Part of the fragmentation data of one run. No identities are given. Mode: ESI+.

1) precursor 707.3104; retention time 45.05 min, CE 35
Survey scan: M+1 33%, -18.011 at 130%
m/z         I(rel) [%]
-----------------------
326.0214    20
332.7335    31
431.9066    20
446.2682    26
479.0593    16
494.3281    17
496.4587    44
506.2469    14
527.1575    17
529.2101    47
545.2437    49
551.9241    27
586.6774    15
602.7071    17
619.2525    27
640.2382    25
646.7834    14
663.4032    78
671.3113    51
688.6656    67
689.3094    100
690.4503    29

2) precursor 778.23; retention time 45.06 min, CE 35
m/z         I(rel) [%]
-----------------------
314.2475    29
398.0406    19
415.9997    66
458.1481    21
476.1591    19
487.5804    16
506.0923    57
556.9726    15
566.7624    31
601.3348    21
615.5990    32
616.9235    14
669.9537    14
689.0650    28
701.0613    22
716.9133    10
718.0987    37
719.0652    100
741.7143    24
747.5840    25
750.7648    36
760.1598    73

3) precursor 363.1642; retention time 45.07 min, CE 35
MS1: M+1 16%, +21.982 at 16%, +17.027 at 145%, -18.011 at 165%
m/z         I(rel) [%]
-----------------------
172.2246    3
182.8352    2
197.0591    2
247.1331    3
249.2221    5
272.8177    6
275.0866    3
291.1781    5
300.0491    3
303.3074    5
304.2386    4
305.1375    4
309.0450    54
309.9268    3
316.8930    5
318.0980    4
327.0863    14
333.3447    3
335.2136    4
344.3965    16
345.1143    100
354.1427    3

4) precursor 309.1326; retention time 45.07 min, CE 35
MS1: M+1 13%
m/z         I(rel) [%]
-----------------------
135.0046    4
137.0141    5
146.9788    4
149.0370    8
161.0560    3
163.0786    6
165.0384    10
171.1295    2
173.0824    3
183.1408    7
187.0769    5
189.1606    3
199.1455    3
215.1285    19
217.0578    7
227.0168    5
233.0948    4
245.1267    8
263.2419    5
273.0956    3
291.0438    100

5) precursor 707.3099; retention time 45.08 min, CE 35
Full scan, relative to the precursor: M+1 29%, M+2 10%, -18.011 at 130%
m/z         I(rel) [%]
-----------------------
300.2673    24
328.2349    16
344.4078    10
403.8947    6
413.0678    10
442.1473    6
527.3569    6
547.5367    17
564.9387    6
576.3694    13
608.7017    14
616.0868    11
648.5750    9
653.4474    35
658.3730    6
659.3286    19
671.3990    23
679.3067    7
682.9343    7
688.1295    38
689.3857    100
690.5584    9

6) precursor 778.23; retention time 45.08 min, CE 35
m/z         I(rel) [%]
-----------------------
326.1706    14
355.2035    19
356.1413    28
357.0801    11
398.2213    13
415.2958    27
416.1699    86
476.1819    67
487.8541    21
505.9874    50
556.8884    13
598.1807    35
616.0663    93
616.9777    33
640.3586    11
700.8962    14
717.2977    36
718.1017    10
719.1278    100
724.1674    11
741.9775    10
760.1899    87

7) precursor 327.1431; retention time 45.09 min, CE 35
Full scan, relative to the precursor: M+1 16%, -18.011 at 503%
m/z         I(rel) [%]
-----------------------
108.9352    3
126.8401    3
137.0537    6
154.9839    4
164.9590    19
174.9082    2
183.0958    23
201.0821    3
225.2004    3
237.0696    2
243.3043    3
250.9457    9
258.0994    3
263.1656    3
273.1702    3
281.2393    9
283.2982    3
291.0266    18
309.1531    100

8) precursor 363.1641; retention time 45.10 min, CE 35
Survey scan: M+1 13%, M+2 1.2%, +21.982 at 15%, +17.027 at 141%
m/z         I(rel) [%]
-----------------------
229.0973    2
232.1826    2
291.1270    2
303.1570    2
309.0242    47
317.2780    4
325.1548    2
327.1945    14
331.1890    2
344.8401    100
345.6846    4

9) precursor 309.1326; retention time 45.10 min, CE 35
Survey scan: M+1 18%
m/z         I(rel) [%]
-----------------------
135.0299    3
137.0421    5
147.0124    3
149.0725    6
161.0105    3
163.0410    5
165.1340    8
183.0674    5
187.2024    4
188.9989    2
199.0954    3
215.0975    16
217.1594    6
227.0743    3
233.1335    4
245.1126    6
263.1242    4
273.1277    3
291.0375    100

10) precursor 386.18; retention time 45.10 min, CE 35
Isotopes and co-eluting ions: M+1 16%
m/z         I(rel) [%]
-----------------------
125.9060    20
145.9511    10
167.9792    25
182.9044    16
185.1411    6
186.0469    11
200.9334    9
225.0601    11
266.3033    5
267.1698    8
282.3070    8
285.0662    57
290.2820    12
295.1281    11
296.2557    6
308.1483    34
325.2391    17
326.2150    32
327.2344    7
350.1387    48
368.1948    100
369.1906    6

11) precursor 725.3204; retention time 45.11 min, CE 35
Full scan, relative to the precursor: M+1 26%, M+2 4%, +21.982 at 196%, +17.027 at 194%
m/z         I(rel) [%]
-----------------------
351.9936    11
383.2860    13
428.2007    8
515.1256    11
542.4141    16
545.4164    8
551.3541    11
563.1846    32
581.2267    8
591.3197    20
592.4617    16
609.1799    24
610.1889    16
627.4672    10
653.0624    14
665.7462    11
672.4387    10
689.4689    22
695.5097    15
696.3182    8
706.4377    12
707.3984    100

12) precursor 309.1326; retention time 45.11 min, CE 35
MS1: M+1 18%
m/z         I(rel) [%]
-----------------------
135.0189    14
136.9507    20
146.9553    14
148.9682    37
150.0451    14
162.9359    20
164.1768    13
165.0072    26
183.0103    21
187.0378    18
215.0667    68
216.1744    50
217.1450    17
228.1163    12
233.0648    16
234.2056    12
245.1386    22
246.0684    20
263.1766    15
264.2186    17
291.1521    100
292.1153    85

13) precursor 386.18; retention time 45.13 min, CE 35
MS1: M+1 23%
m/z         I(rel) [%]
-----------------------
125.9882    16
145.9196    7
165.0421    15
168.0414    18
182.9657    31
185.8816    9
200.9166    9
223.1097    10
224.1821    7
225.1508    16
267.2119    8
285.0740    42
290.2962    9
295.1967    8
296.2246    10
308.2160    36
325.2025    22
326.1859    30
332.1729    7
350.2565    60
367.4365    13
368.2726    100

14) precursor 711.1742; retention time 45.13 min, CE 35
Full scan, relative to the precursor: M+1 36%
m/z         I(rel) [%]
-----------------------
317.0739    67
341.2196    7
358.9824    6
406.8381    5
427.2524    11
445.2122    6
454.4387    14
463.2422    49
464.4835    10
529.4399    7
531.3565    9
549.4896    10
553.2290    9
564.0674    13
565.0972    100
566.0029    8
578.3724    9
584.1810    6
655.7250    5
675.7408    6
684.0040    8
693.2850    53

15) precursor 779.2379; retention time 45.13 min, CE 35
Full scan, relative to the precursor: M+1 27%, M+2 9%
m/z         I(rel) [%]
-----------------------
255.1311    8
297.0765    25
298.0370    10
327.1111    7
357.0255    49
357.9821    31
399.0980    8
400.2233    11
416.4782    20
417.1463    100
418.2244    52
557.9510    8
600.2971    8
617.0188    31
618.0505    95
659.0309    7
659.9962    12
719.1042    23
720.0598    59
744.2982    8
761.2562    10
762.1302    26

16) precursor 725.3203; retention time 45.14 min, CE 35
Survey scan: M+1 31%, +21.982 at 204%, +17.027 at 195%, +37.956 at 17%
m/z         I(rel) [%]
-----------------------
358.9556    23
437.1828    12
493.4593    29
499.0756    15
563.3212    98
568.3781    15
591.5011    26
606.2949    31
609.1720    11
610.5667    15
615.2379    15
621.7134    17
636.5521    15
661.8586    31
670.8193    12
680.6083    19
688.5151    29
689.6519    12
693.4399    35
697.3223    11
706.6116    19
707.2800    100

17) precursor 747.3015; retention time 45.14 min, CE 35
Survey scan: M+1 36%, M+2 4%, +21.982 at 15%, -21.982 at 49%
m/z         I(rel) [%]
-----------------------
297.1281    8
351.1946    4
369.2036    16
385.0400    5
387.1337    47
441.0234    5
458.9214    6
513.2722    5
532.7222    5
551.3436    5
569.0810    12
587.1931    38
629.1927    5
641.0345    7
659.0428    17
677.2186    6
683.1338    4
689.1808    11
695.0929    22
713.1717    36
719.3304    3
731.1281    100

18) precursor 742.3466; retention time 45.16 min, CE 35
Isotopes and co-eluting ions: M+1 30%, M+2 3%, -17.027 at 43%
m/z         I(rel) [%]
-----------------------
397.0925    11
524.5184    77
579.3727    60
580.2203    84
630.7719    95
665.3849    100
671.1275    74
724.0174    17

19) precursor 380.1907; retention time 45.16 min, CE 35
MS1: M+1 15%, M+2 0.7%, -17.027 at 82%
m/z         I(rel) [%]
-----------------------
292.1956    5
301.2309    2
309.2335    5
310.8423    4
322.1760    2
327.2144    7
341.0558    19
345.3199    13
347.1172    100
364.3816    22
365.1742    13
373.2817    49

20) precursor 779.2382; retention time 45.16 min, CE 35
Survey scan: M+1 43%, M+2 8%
m/z         I(rel) [%]
-----------------------
232.8371    5
297.0620    37
298.0075    13
357.0381    56
358.0775    37
399.2898    13
400.3411    5
417.0214    79
418.1323    100
617.0629    35
618.0523    99
619.2198    6
652.7686    6
659.9651    18
690.3062    10
702.3760    8
719.1678    7
720.1176    64
721.4070    5
744.3065    10
761.4106    9
762.2858    32

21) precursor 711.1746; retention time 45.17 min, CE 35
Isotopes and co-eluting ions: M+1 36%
m/z         I(rel) [%]
-----------------------
317.2585    55
319.3628    6
347.0568    4
361.1127    14
365.1838    4
383.0530    3
413.3665    11
427.1156    5
463.2866    12
530.4866    20
549.3295    5
565.0532    100
583.1485    4
631.3492    10
648.5693    5
654.6039    4
658.2536    8
679.9816    4
688.6586    7
692.2197    17
693.4989    26
703.0468    9

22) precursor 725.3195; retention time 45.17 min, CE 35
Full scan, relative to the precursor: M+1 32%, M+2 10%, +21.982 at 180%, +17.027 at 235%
m/z         I(rel) [%]
-----------------------
324.8945    5
549.4181    5
563.2596    14
584.3895    8
591.3174    6
592.2377    11
593.2935    10
609.4769    15
610.4048    11
625.5640    7
629.3962    7
638.1533    8
644.4816    38
645.4201    5
655.5065    5
665.1381    12
671.1578    8
681.0148    34
682.4817    7
686.9405    7
697.1929    5
707.1977    100

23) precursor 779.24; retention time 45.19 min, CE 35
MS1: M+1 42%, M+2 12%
m/z         I(rel) [%]
-----------------------
237.0809    3
251.1001    3
255.0510    4
297.0889    20
327.0392    11
339.1207    2
357.0448    50
381.1336    5
399.1640    19
415.0239    2
416.4573    11
417.1211    100
557.0739    5
599.3017    5
615.8909    3
616.9760    65
658.6699    6
659.2807    6
689.1019    5
718.9955    55
760.6261    5
761.2594    17

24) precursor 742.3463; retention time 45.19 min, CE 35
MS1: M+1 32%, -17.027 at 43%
m/z         I(rel) [%]
-----------------------
608.0517    18
667.7555    9
698.4777    9
706.5002    15
714.8882    15
724.3204    100
725.1251    27
726.2919    12

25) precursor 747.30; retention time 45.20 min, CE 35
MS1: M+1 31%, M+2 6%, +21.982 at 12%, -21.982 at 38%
m/z         I(rel) [%]
-----------------------
282.9185    13
324.9380    16
358.0554    36
385.0294    100
401.3349    21
421.4598    20
489.4222    23
506.5106    7
511.6030    35
517.2870    14
525.2331    12
581.7968    11
584.9122    42
585.5948    7
593.5416    16
627.2252    9
687.1815    32
720.1274    17
728.7484    13
729.3505    31

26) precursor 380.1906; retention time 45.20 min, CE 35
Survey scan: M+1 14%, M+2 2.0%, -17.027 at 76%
m/z         I(rel) [%]
-----------------------
292.2440    8
309.0032    3
311.2081    5
327.3976    3
340.9661    9
345.2240    9
347.2310    100
364.4100    22
365.1831    21
373.3124    21

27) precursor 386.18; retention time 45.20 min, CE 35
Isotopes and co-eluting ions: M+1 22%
m/z         I(rel) [%]
-----------------------
125.9285    16
146.0328    12
167.9700    12
183.0223    16
186.1726    6
200.9603    7
223.0498    26
224.1118    8
225.1696    8
266.2059    11
267.2094    7
282.2845    9
285.1160    25
295.1371    27
296.2730    11
308.1328    26
325.1662    64
326.1744    29
350.1471    52
367.2115    29
368.2384    100
369.2189    17

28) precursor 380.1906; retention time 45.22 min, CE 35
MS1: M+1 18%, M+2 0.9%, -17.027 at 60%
m/z         I(rel) [%]
-----------------------
292.1115    10
309.2525    5
327.2678    2
336.7279    2
340.9651    10
345.2021    9
347.1177    100
364.3012    17
365.1491    11
373.1717    20
373.9630    4

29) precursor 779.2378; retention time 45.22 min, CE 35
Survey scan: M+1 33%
m/z         I(rel) [%]
-----------------------
237.0901    3
255.1614    6
297.0568    20
315.0339    2
327.0338    4
339.0877    2
357.0441    42
381.0751    3
399.1584    12
415.0477    2
416.9974    100
557.1273    5
599.2849    3
616.9941    50
658.9992    5
688.8307    3
700.8935    4
718.9395    38
720.4727    2
760.4520    8
761.3129    13

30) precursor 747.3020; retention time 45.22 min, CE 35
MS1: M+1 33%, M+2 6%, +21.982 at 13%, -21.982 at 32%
m/z         I(rel) [%]
-----------------------
265.0582    9
295.2717    6
305.1378    12
374.3123    18
385.2012    78
409.0888    10
452.8790    16
501.1807    6
549.4440    14
566.4310    14
567.0877    32
585.0573    100
586.1193    18
649.2538    7
659.1956    9
673.4796    7
687.0397    4
711.1368    16
728.5542    4
729.6078    13

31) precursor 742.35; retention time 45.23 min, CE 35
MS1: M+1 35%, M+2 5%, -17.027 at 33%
m/z         I(rel) [%]
-----------------------
313.2823    6
357.0316    6
412.5010    19
508.0626    7
555.0214    7
561.4483    25
562.5612    6
579.4484    14
581.2258    7
607.1470    8
642.2133    24
669.4576    7
676.7025    27
677.8246    7
680.3005    8
681.5240    10
688.3919    30
706.2864    45
707.0543    9
711.8900    13
724.2608    100
728.0654    12

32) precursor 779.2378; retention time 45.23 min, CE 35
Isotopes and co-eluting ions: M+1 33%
m/z         I(rel) [%]
-----------------------
255.1136    4
257.1638    8
297.0525    9
299.0586    9
317.1347    7
329.0207    6
345.0934    5
357.0510    27
359.0391    9
399.1649    5
401.2793    18
417.1262    57
418.4519    6
419.1923    100
457.1259    4
559.2031    5
601.0173    18
619.0582    80
661.0198    6
690.9730    12
720.9721    30
763.1019    19

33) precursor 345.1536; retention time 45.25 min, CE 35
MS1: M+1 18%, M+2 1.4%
m/z         I(rel) [%]
-----------------------
108.9346    3
126.9156    12
137.0962    7
144.9297    4
154.9703    3
165.0582    27
182.9974    95
200.9534    56
244.9507    5
262.9682    3
291.1347    40
309.0471    30
327.1031    100

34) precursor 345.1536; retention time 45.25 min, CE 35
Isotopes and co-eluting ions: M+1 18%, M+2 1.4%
m/z         I(rel) [%]
-----------------------
126.9181    6
155.0325    4
165.1049    8
166.0144    20
182.9823    47
184.0087    47
200.9427    33
202.0349    24
246.1575    7
256.0193    2
278.8188    2
279.7199    10
291.2187    4
292.0990    24
301.0940    2
310.1681    28
328.1669    100
328.9910    4

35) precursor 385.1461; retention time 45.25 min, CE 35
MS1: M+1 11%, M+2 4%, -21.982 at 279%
m/z         I(rel) [%]
-----------------------
185.1592    2
223.1584    38
258.8546    3
265.1765    5
266.1682    2
277.0891    4
295.0949    43
325.2121    100
326.2737    3
348.9090    7
355.1211    4
366.3405    10
367.1787    95
368.2616    2
375.6798    3

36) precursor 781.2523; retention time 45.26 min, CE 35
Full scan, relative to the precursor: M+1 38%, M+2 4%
m/z         I(rel) [%]
-----------------------
236.8768    5
255.0323    5
297.1116    15
299.0633    18
328.0516    5
345.9974    6
356.9562    49
381.0161    12
383.2108    7
399.3250    11
401.2408    9
416.9938    51
418.3760    15
419.1246    100
424.4022    5
559.0890    6
601.3187    7
619.0981    54
660.9443    10
691.0661    14
721.1863    36
763.1154    22

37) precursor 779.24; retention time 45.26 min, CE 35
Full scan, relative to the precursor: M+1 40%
m/z         I(rel) [%]
-----------------------
254.9703    11
296.9847    25
326.9712    5
356.9641    40
381.1805    7
399.2142    19
415.2031    4
416.4908    12
417.1260    100
455.2695    3
557.1566    8
598.8840    5
616.4084    10
617.1446    68
658.9146    11
688.9380    5
719.1499    44
743.2608    5
746.5670    5
751.7719    3
760.9172    30
761.5364    13

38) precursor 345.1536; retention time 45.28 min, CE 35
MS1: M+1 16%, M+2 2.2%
m/z         I(rel) [%]
-----------------------
108.9982    4
126.9798    11
137.0309    7
144.9022    2
155.0405    4
165.0506    30
183.0101    100
200.9652    57
245.1199    5
273.2480    3
291.0250    42
309.0971    26
327.2386    88

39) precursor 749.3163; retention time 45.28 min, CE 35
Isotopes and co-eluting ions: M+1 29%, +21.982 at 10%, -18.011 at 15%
m/z         I(rel) [%]
-----------------------
327.2456    6
369.3563    5
385.2271    17
387.2101    39
401.3799    8
403.1306    7
417.1158    6
425.3557    5
441.0291    5
497.2854    7
513.1597    7
551.4642    9
569.1893    11
587.1384    65
629.5014    13
641.2448    8
659.2354    12
689.2573    10
695.1548    7
713.0450    13
730.6776    14
731.3155    100

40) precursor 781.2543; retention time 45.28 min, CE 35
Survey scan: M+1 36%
m/z         I(rel) [%]
-----------------------
254.7876    7
257.1331    4
297.1376    16
329.0562    5
341.2104    4
357.0484    31
363.2358    5
381.3204    4
383.3535    4
399.1116    11
401.1816    23
416.9999    48
419.1046    100
601.1112    5
619.1352    48
631.3830    4
661.1024    8
691.1927    12
721.0478    41
727.5234    5
744.9957    3
763.0313    32

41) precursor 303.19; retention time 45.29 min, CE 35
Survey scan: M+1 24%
m/z         I(rel) [%]
-----------------------
120.0012    6
137.9523    3
166.0935    12
168.0531    9
184.0682    23
186.1656    13
202.0835    15
240.1304    4
257.0321    3
267.2831    3
268.2788    10
285.2322    27
286.1778    100

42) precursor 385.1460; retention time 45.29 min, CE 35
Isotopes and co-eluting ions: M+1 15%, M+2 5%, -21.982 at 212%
m/z         I(rel) [%]
-----------------------
223.1442    47
265.1171    5
277.0419    7
295.2322    40
325.2583    54
349.0411    13
355.0907    5
366.2585    10
367.1833    100
368.1044    4

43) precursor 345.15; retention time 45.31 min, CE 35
m/z         I(rel) [%]
-----------------------
108.9969    4
126.9315    12
136.9991    4
144.9454    4
154.9728    3
164.9718    25
183.0289    100
200.9848    53
245.0425    6
263.1071    3
273.0602    3
278.0655    3
291.1304    41
309.1084    28
327.1084    62

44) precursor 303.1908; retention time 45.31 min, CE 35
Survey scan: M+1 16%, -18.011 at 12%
m/z         I(rel) [%]
-----------------------
119.9290    4
121.0913    2
138.0817    3
166.1138    16
168.1282    7
184.0311    25
184.7753    2
186.1245    13
202.1275    8
268.1872    6
285.2593    22
286.2521    100

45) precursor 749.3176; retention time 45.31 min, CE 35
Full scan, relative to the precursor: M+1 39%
m/z         I(rel) [%]
-----------------------
297.3308    6
301.1691    7
321.2630    5
385.2902    13
387.0345    33
401.0688    8
403.1213    15
425.3619    7
507.0447    6
513.1664    7
569.3780    5
586.1823    6
587.1813    100
599.3912    5
629.3120    6
636.4180    5
640.9713    9
659.1508    22
689.2409    37
695.4257    10
713.3130    21
731.0466    74

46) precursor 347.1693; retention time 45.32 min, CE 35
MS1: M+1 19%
m/z         I(rel) [%]
-----------------------
127.0180    9
185.0433    17
186.0294    24
203.1582    13
204.0092    17
230.1734    5
281.8734    7
283.9846    4
285.2147    8
286.1990    10
288.2392    3
294.0237    24
301.2758    4
302.1197    5
311.2704    4
312.2278    36
313.3020    4
319.1745    3
320.1141    5
329.2884    41
330.1894    100
331.1154    9

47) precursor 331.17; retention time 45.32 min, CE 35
m/z         I(rel) [%]
-----------------------
104.9941    3
108.9651    8
123.1035    15
126.9981    16
133.0544    7
144.8534    7
151.0419    16
169.0240    64
187.0040    29
203.1754    4
213.1978    3
241.2578    5
253.2416    3
254.9731    3
259.1578    13
263.0296    3
277.2030    15
285.0685    3
287.2767    3
295.1653    40
301.1368    5
313.1182    100

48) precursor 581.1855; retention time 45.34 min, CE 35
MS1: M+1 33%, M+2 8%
m/z         I(rel) [%]
-----------------------
315.0080    23
322.1060    10
369.1045    13
374.1428    12
401.1204    88
404.2481    10
417.0513    34
419.1072    88
425.3508    24
435.1118    100
459.1542    11
481.0065    14
491.1398    31
500.9828    10
521.0380    25
537.0984    9
545.3811    53
551.8333    9
553.3915    9
562.4188    17
563.3227    88
564.7375    12

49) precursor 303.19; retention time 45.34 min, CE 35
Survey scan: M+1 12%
m/z         I(rel) [%]
-----------------------
119.9553    4
149.0698    3
166.0227    15
168.1553    8
184.1282    15
186.1431    5
202.1608    9
240.2503    2
257.0005    2
267.7371    2
285.2413    14
286.2062    100

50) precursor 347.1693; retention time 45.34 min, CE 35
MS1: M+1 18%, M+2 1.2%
m/z         I(rel) [%]
-----------------------
126.9246    7
128.0095    2
185.0908    21
186.0734    34
202.8988    21
204.0737    17
230.1115    3
231.1165    6
270.8862    3
281.8686    4
285.1839    5
286.1900    9
291.3128    3
294.0938    30
302.1935    5
312.0846    45
313.0356    5
330.0966    100
331.1524    8

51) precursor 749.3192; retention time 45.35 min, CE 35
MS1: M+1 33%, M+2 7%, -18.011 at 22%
m/z         I(rel) [%]
-----------------------
331.1377    7
385.2997    12
387.1049    22
401.0112    11
403.2238    16
425.3890    5
495.1807    5
513.1960    5
535.3993    5
569.1166    19
587.1783    93
605.2972    7
629.3686    10
639.4683    5
659.3151    14
663.1879    6
677.3755    5
688.7466    5
689.3542    21
713.1626    26
727.0047    6
731.2359    100

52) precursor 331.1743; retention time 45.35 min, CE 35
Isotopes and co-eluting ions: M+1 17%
m/z         I(rel) [%]
-----------------------
108.9081    3
121.1291    3
123.0602    12
126.8593    9
132.9710    10
144.8591    7
168.9520    57
185.0253    3
186.8403    22
189.0840    3
203.2398    3
213.1082    4
231.0748    4
249.2463    5
252.9341    8
259.1678    33
265.1924    5
276.9393    8
285.2153    4
295.2200    13
313.1830    100
313.9524    3

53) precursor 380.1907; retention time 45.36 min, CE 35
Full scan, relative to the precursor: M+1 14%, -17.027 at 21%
m/z         I(rel) [%]
-----------------------
200.9982    3
309.1913    4
345.2082    100
362.2852    9
362.9811    12

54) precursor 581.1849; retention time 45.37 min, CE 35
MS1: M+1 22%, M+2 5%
m/z         I(rel) [%]
-----------------------
195.0932    8
273.1615    7
327.1746    8
373.4406    8
378.8081    10
383.2571    17
401.0870    62
417.0714    56
419.1619    46
429.1669    9
434.9448    99
461.0411    40
491.0262    28
519.8885    8
521.2490    17
527.3178    23
537.1303    9
545.2255    69
550.3935    7
551.4312    6
562.3737    32
563.2948    100

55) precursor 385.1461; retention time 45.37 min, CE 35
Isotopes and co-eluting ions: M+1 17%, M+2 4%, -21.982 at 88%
m/z         I(rel) [%]
-----------------------
223.1204    36
259.0577    3
265.1954    8
277.0146    7
295.1129    73
306.9865    3
323.1928    2
325.0719    47
337.2568    3
349.0229    14
355.2648    3
367.1212    100
368.2404    7

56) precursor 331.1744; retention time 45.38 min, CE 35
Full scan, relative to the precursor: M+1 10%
m/z         I(rel) [%]
-----------------------
109.0141    11
123.0940    21
127.0179    10
132.9962    11
144.9520    5
149.1676    3
151.0156    32
169.0369    81
185.0788    5
186.9677    40
229.2111    3
231.0985    9
241.1069    8
252.9659    6
259.0524    28
264.7399    6
270.9788    4
277.1057    15
285.2338    7
295.0581    25
313.1328    100
313.9168    4

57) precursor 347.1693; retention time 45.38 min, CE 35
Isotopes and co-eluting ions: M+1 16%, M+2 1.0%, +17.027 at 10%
m/z         I(rel) [%]
-----------------------
126.9388    6
127.9025    3
185.0141    12
186.0986    17
203.0507    18
204.1085    17
230.1758    4
231.0841    7
257.0427    4
266.3317    3
270.2034    2
281.7408    3
285.2933    4
286.2455    12
288.2813    3
294.1814    18
312.0896    35
313.0937    5
317.1577    2
320.2976    3
330.1091    100
331.0260    6

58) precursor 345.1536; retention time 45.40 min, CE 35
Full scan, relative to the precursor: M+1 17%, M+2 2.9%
m/z         I(rel) [%]
-----------------------
127.0285    5
172.0613    2
184.1517    2
185.0287    37
202.9856    25
230.1731    6
280.9401    4
283.2127    3
285.1622    17
293.1062    19
301.1025    5
311.0896    35
329.1020    100

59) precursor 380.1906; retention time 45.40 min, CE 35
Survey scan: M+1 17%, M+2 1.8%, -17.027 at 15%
m/z         I(rel) [%]
-----------------------
200.8827    3
309.1605    3
345.0869    100
362.2014    3
363.0055    4

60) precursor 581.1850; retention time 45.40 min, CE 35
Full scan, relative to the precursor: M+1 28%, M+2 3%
m/z         I(rel) [%]
-----------------------
257.2636    7
272.9968    44
315.1919    22
339.2408    10
350.1264    7
365.0828    10
376.0479    10
383.2418    8
399.2592    21
401.1605    69
403.0450    7
417.1252    94
419.0710    100
435.0654    65
459.1281    24
460.9037    29
491.1400    23
527.0713    11
545.3569    64
562.2031    30
563.1131    68
564.7154    10

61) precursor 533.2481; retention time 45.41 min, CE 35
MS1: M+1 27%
m/z         I(rel) [%]
-----------------------
354.3118    3
371.2159    24
413.3550    3
442.3948    3
460.2584    3
479.3416    12
497.2757    29
498.4025    2
515.2767    100
516.2430    3

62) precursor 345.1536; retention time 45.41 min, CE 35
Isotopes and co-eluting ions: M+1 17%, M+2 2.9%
m/z         I(rel) [%]
-----------------------
126.9931    4
128.0280    3
137.0782    3
138.0758    2
155.8203    2
165.0662    16
166.1624    18
182.9183    90
183.9857    100
200.9548    26
202.0162    32
246.1794    6
256.1100    4
264.0466    3
274.2042    4
279.7238    76
291.0792    12
292.0883    46
310.2806    12
327.2925    17
328.1313    51
328.9883    7

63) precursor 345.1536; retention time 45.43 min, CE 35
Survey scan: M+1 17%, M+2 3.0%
m/z         I(rel) [%]
-----------------------
126.9241    5
185.0342    37
202.2322    4
203.0422    25
230.0731    7
265.1927    2
280.8956    3
283.1617    2
285.2068    11
293.0479    21
301.0590    4
311.1957    32
329.1891    100

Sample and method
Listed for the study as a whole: food metagenome, blank sample
Acquired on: LTQ-FT (Thermo Fisher Scientific)
This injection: organism: food metagenome; food: Honey
Dataset: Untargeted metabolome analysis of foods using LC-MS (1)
